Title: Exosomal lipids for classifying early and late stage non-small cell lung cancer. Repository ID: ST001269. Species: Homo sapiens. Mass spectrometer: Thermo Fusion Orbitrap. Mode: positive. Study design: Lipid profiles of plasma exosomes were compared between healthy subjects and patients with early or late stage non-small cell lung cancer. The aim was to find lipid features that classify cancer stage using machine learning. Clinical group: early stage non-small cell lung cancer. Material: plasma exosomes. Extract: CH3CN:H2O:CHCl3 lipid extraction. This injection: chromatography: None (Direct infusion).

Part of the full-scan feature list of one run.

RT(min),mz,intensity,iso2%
2.93,582.458,7.6e4,-
2.93,458.296,5.4e4,-
2.93,494.405,4.6e4,-
2.93,553.459,4.3e4,-
2.93,670.510,4.2e4,-
3.02,386.238,2.1e5,-
3.02,402.270,8.2e4,-
3.11,204.084,6.2e4,-
3.20,202.078,5.4e5,-
3.30,202.081,1.2e3,-
3.30,959.101,6.5e2,-
3.40,203.085,1.4e5,-
3.50,202.078,5.4e5,-
3.50,204.093,7.7e3,-
3.50,1213.782,1.4e3,-
3.50,190.065,8.4e2,-
3.50,1213.870,7.6e2,-
3.50,178.078,4.7e2,-
3.50,203.077,2.8e2,-
3.59,202.072,5.5e2,-
3.59,202.109,4.8e2,-
3.59,205.088,4.3e2,-
3.69,203.085,1.4e5,-
3.69,201.070,1.9e3,-
3.69,1213.996,1.3e3,-
3.69,192.093,1.0e3,-
3.69,202.047,8.2e2,-
3.69,202.184,3.3e2,-
3.79,202.079,3.0e3,-
3.79,200.062,1.3e3,-
3.79,206.109,7.7e2,-
3.79,202.073,6.4e2,-
3.79,201.642,3.1e2,-
3.89,202.075,1.3e3,-
4.18,384.217,5.1e5,-
4.18,427.378,3.6e5,-
4.18,594.494,3.3e5,-
4.18,449.360,2.7e5,-
4.18,441.298,2.7e5,-
4.18,550.468,2.7e5,-
4.18,638.520,2.4e5,-
4.18,402.228,2.1e5,-
4.18,485.204,1.8e5,-
4.18,682.547,1.6e5,-
4.18,732.374,1.3e5,-
4.18,594.161,1.1e5,-
4.18,348.181,1.1e5,-
4.18,393.201,1.0e5,-
4.18,457.219,9.2e4,-
4.18,480.335,8.5e4,-
4.18,598.314,7.7e4,-
4.18,418.222,7.5e4,-
4.27,590.426,1.3e6,4
4.27,634.453,1.3e6,4
4.27,546.400,1.2e6,3
4.27,678.479,1.1e6,-
4.27,502.374,1.0e6,-
4.27,353.136,9.9e5,-
4.27,722.505,8.9e5,7
4.27,458.348,7.6e5,-
4.27,786.601,5.6e5,-
4.27,766.531,5.5e5,-
4.27,419.316,4.7e5,-
4.27,399.251,4.3e5,-
4.27,414.321,3.0e5,-
4.27,810.558,2.6e5,-
4.27,444.405,2.6e5,-
4.27,371.147,2.3e5,-
4.27,391.284,2.0e5,-
4.27,854.584,1.2e5,-
4.27,413.266,1.1e5,-
4.27,487.201,1.1e5,-
4.27,726.573,1.0e5,-
4.27,436.309,1.0e5,-
4.27,604.442,9.0e4,-
4.27,389.113,8.6e4,-
4.27,528.499,8.4e4,-
4.27,574.395,8.0e4,-
4.27,284.295,7.8e4,-
4.27,618.421,7.8e4,-
4.27,560.416,7.6e4,-
4.27,516.390,7.6e4,-
4.27,469.329,7.5e4,-
4.27,692.495,7.4e4,-
4.27,414.296,7.3e4,-
4.27,665.272,7.3e4,-
4.27,370.295,7.2e4,-
4.27,614.819,7.1e4,-
4.27,648.468,7.1e4,-
4.27,512.416,7.1e4,-
4.27,486.343,6.8e4,-
4.27,662.448,6.5e4,-
4.27,683.283,6.4e4,-
4.27,214.253,6.4e4,-
4.27,679.438,6.1e4,-
4.27,604.406,6.0e4,-
4.27,478.844,5.9e4,-
4.27,560.380,5.6e4,-
4.27,736.521,5.5e4,-
4.27,723.464,5.0e4,-
4.27,898.610,4.8e4,-
4.27,547.359,4.8e4,-
4.27,906.260,4.8e4,-
4.27,464.358,3.7e4,-
4.27,554.463,3.5e4,-
4.36,404.329,5.5e4,-
4.36,430.265,4.6e4,-
4.45,548.504,2.2e5,-
4.45,282.191,7.8e4,-
4.45,386.238,7.2e4,-
4.45,433.331,6.7e4,-
4.45,669.441,5.6e4,-
4.45,242.284,5.0e4,-
4.45,403.232,4.4e4,-
4.45,410.472,4.4e4,-
4.45,326.217,4.2e4,-
4.45,228.232,3.6e4,-
4.54,186.222,1.6e5,-
4.54,173.449,1.1e5,-
4.54,812.616,5.9e4,-
4.54,550.218,4.9e4,-
4.54,301.329,4.5e4,-
4.54,936.750,3.9e4,-
4.54,766.575,3.3e4,-
4.63,786.601,6.4e5,-
4.63,354.337,1.1e5,-
4.63,904.832,7.3e4,-
4.63,488.301,6.7e4,-
4.63,302.269,5.5e4,-
4.63,694.832,4.9e4,-
4.63,643.417,4.8e4,-
4.63,723.684,4.7e4,-
4.63,469.444,4.3e4,-
4.63,296.295,4.2e4,-
4.63,553.459,4.2e4,-
4.63,723.588,3.9e4,-
4.63,243.183,3.9e4,-
4.63,384.223,3.8e4,-
4.63,216.123,3.7e4,-
4.63,328.205,3.7e4,-
4.63,438.197,3.6e4,-
4.72,338.342,1.0e7,-
4.72,459.416,6.1e4,-
4.72,341.361,4.3e4,-
4.72,269.267,3.8e4,-
4.72,386.326,3.5e4,-
4.72,692.625,3.4e4,-
4.90,338.342,1.1e7,-
4.90,874.786,5.0e5,-
4.90,503.325,1.7e5,-
4.90,1057.916,1.1e5,-
4.90,229.272,6.5e4,-
4.90,524.371,5.8e4,-
4.90,896.770,5.3e4,-
4.90,762.592,5.0e4,-
4.90,315.309,5.0e4,-
4.90,319.300,4.9e4,-
4.90,787.669,4.7e4,-
4.90,995.986,4.5e4,-
4.90,318.216,4.4e4,-
4.90,332.207,4.2e4,-
4.90,339.339,4.2e4,-
4.90,616.816,4.0e4,-
4.90,362.298,3.9e4,-
4.90,1018.971,3.9e4,-
4.90,731.606,3.5e4,-
4.99,878.729,3.4e4,-
5.08,310.201,3.4e4,-
5.17,300.895,3.1e4,-
5.26,530.861,5.5e4,-
5.26,204.093,4.3e4,-
5.26,601.192,3.9e4,-
5.44,776.599,4.1e4,-
5.44,580.494,3.7e4,-
5.44,668.870,3.4e4,-
5.53,442.290,5.6e4,-
5.53,531.468,4.2e4,-
5.53,992.740,4.1e4,-
5.53,789.620,3.9e4,-
5.53,822.755,3.4e4,-
5.62,432.368,3.8e4,-
5.80,167.070,8.2e4,-
5.80,804.551,4.6e4,-
5.80,777.123,4.5e4,-
5.80,696.847,4.4e4,-
5.80,744.852,4.3e4,-
5.80,409.312,4.1e4,-
5.80,216.159,3.7e4,-
5.80,301.211,3.5e4,-
5.80,211.169,3.5e4,-
5.80,739.651,3.3e4,-
5.80,467.244,2.7e4,-
5.89,338.342,1.1e7,-
5.89,316.212,4.3e6,-
5.89,228.269,4.4e5,-
5.89,881.757,8.7e4,-
5.89,812.616,5.5e4,-
5.89,220.146,4.8e4,-
5.89,409.342,4.5e4,-
5.89,286.201,4.5e4,-
5.89,476.395,4.4e4,-
5.89,271.274,4.1e4,-
5.89,1196.824,4.0e4,-
5.89,870.755,3.8e4,-
5.89,222.157,3.8e4,-
5.89,302.269,3.4e4,-
5.89,415.254,3.1e4,-
5.98,786.601,7.7e5,-
5.98,902.817,1.7e5,-
5.98,904.833,7.8e4,-
5.98,318.218,5.6e4,-
5.98,538.539,5.1e4,-
5.98,567.364,4.9e4,-
5.98,504.328,4.9e4,-
5.98,505.322,4.8e4,-
5.98,565.362,4.7e4,-
5.98,978.760,4.7e4,-
5.98,188.128,4.6e4,-
5.98,760.219,4.6e4,-
5.98,386.238,4.5e4,-
5.98,734.570,4.4e4,-
5.98,410.472,4.2e4,-
5.98,538.431,4.2e4,-
5.98,652.412,4.0e4,-
5.98,832.241,4.0e4,-
5.98,303.305,4.0e4,-
5.98,403.233,4.0e4,-
5.98,299.185,3.9e4,-
5.98,193.159,3.8e4,-
5.98,413.266,3.6e4,-
5.98,269.267,3.5e4,-
5.98,263.081,3.4e4,-
5.98,723.588,3.3e4,-
6.16,207.138,4.5e4,-
6.16,465.143,3.6e4,-
6.16,339.339,3.6e4,-
6.16,789.620,3.6e4,-
6.16,1010.919,3.5e4,-
6.16,308.243,3.4e4,-
6.16,1002.795,3.1e4,-
6.25,195.138,4.1e4,-
6.34,878.729,2.8e4,-
6.43,598.848,4.4e4,-
6.52,503.324,1.1e5,-
6.70,904.832,5.2e4,-
6.79,336.927,4.1e4,-
6.79,300.895,3.9e4,-
6.79,668.870,3.9e4,-
6.79,737.167,3.6e4,-
6.79,256.962,3.2e4,-
6.79,467.244,2.4e4,-
6.88,651.866,4.2e4,-
6.97,601.192,3.8e4,-
6.97,505.174,3.8e4,-
6.97,666.836,3.7e4,-
6.97,530.861,3.4e4,-
7.24,904.831,6.3e4,-
7.24,280.263,4.5e4,-
7.24,181.122,3.1e4,-
7.33,652.500,4.9e4,-
7.33,459.416,4.2e4,-
7.33,312.326,4.2e4,-
7.33,582.458,3.9e4,-
7.33,580.494,3.7e4,-
7.33,731.606,3.5e4,-
7.33,1196.824,3.4e4,-
7.33,1002.795,3.4e4,-
7.33,766.575,3.2e4,-
7.33,533.457,3.1e4,-
7.33,491.410,3.1e4,-
7.33,329.243,3.0e4,-
7.42,338.342,9.9e6,-
7.42,404.329,6.4e4,-
7.42,430.265,4.5e4,-
7.42,415.254,4.4e4,-
7.42,318.218,4.0e4,-
7.42,538.539,3.8e4,-
7.42,284.295,3.8e4,-
7.42,776.599,3.5e4,-
7.42,441.298,3.4e4,-
7.42,813.620,3.4e4,-
7.42,518.317,3.4e4,-
7.42,384.223,3.4e4,-
7.42,485.290,3.4e4,-
7.42,403.233,3.3e4,-
7.42,565.502,2.9e4,-
7.42,310.201,2.9e4,-
7.42,561.331,2.8e4,-
7.51,301.329,3.6e4,-
7.51,295.190,3.4e4,-
7.51,227.128,3.1e4,-
7.60,474.291,4.3e4,-
7.60,319.300,4.0e4,-
7.60,302.269,3.6e4,-
7.60,211.133,3.4e4,-
7.60,228.232,3.3e4,-
7.60,267.159,3.0e4,-
7.60,308.243,3.0e4,-
7.69,978.760,3.2e4,-
7.78,271.274,3.8e4,-
7.78,220.146,3.5e4,-
7.78,1058.919,3.3e4,-
7.78,216.123,3.2e4,-
7.86,734.570,4.4e4,-
7.86,341.361,4.2e4,-
7.86,332.207,3.0e4,-
7.95,205.159,4.0e4,-
7.95,222.157,3.7e4,-
7.95,696.846,3.7e4,-
7.95,737.167,3.2e4,-
7.95,896.797,3.2e4,-
8.04,338.342,9.0e6,-
8.04,167.070,4.8e4,-
8.04,756.554,3.5e4,-
8.13,288.922,2.7e4,-
8.13,822.755,2.6e4,-
8.22,530.861,4.1e4,-
8.22,598.848,3.8e4,-
8.22,719.854,3.7e4,-
8.22,562.816,2.8e4,-
8.49,285.170,3.4e4,-
8.58,161.096,1.2e5,-
8.58,1214.015,6.4e4,-
8.58,974.813,3.1e4,-
8.67,1213.976,6.2e4,-
8.67,668.870,4.0e4,-
8.67,878.729,3.3e4,-
8.67,369.199,3.2e4,-
8.67,310.201,3.0e4,-
8.76,200.237,3.8e4,-
8.76,357.716,3.3e4,-
8.76,278.186,2.6e4,-
8.85,904.832,6.5e4,-
8.85,805.155,3.1e4,-
8.85,397.230,2.9e4,-
8.94,786.601,6.0e5,-
8.94,1213.960,7.5e4,-
8.94,393.755,3.5e4,-
8.94,279.232,3.5e4,-
9.03,652.588,2.9e4,-
9.12,732.874,3.8e4,-
9.30,546.831,5.0e4,-
9.30,822.755,3.7e4,-
9.30,336.927,3.5e4,-
9.30,281.175,3.0e4,-
9.48,338.342,1.1e7,-
9.48,902.817,1.9e5,-
9.48,904.832,7.9e4,-
9.48,280.263,5.0e4,-
9.48,992.740,4.6e4,-
9.48,547.404,3.8e4,-
9.48,767.535,3.5e4,-
9.48,280.162,3.4e4,-
9.48,308.243,3.3e4,-
9.48,497.343,3.3e4,-
9.48,441.298,3.1e4,-
9.48,666.835,2.8e4,-
9.48,392.314,2.8e4,-
9.57,786.601,6.8e5,-
9.57,404.329,4.1e4,-
9.57,1002.795,2.9e4,-
9.57,853.726,2.9e4,-
9.66,211.169,2.8e4,-
10.11,878.729,4.3e4,-
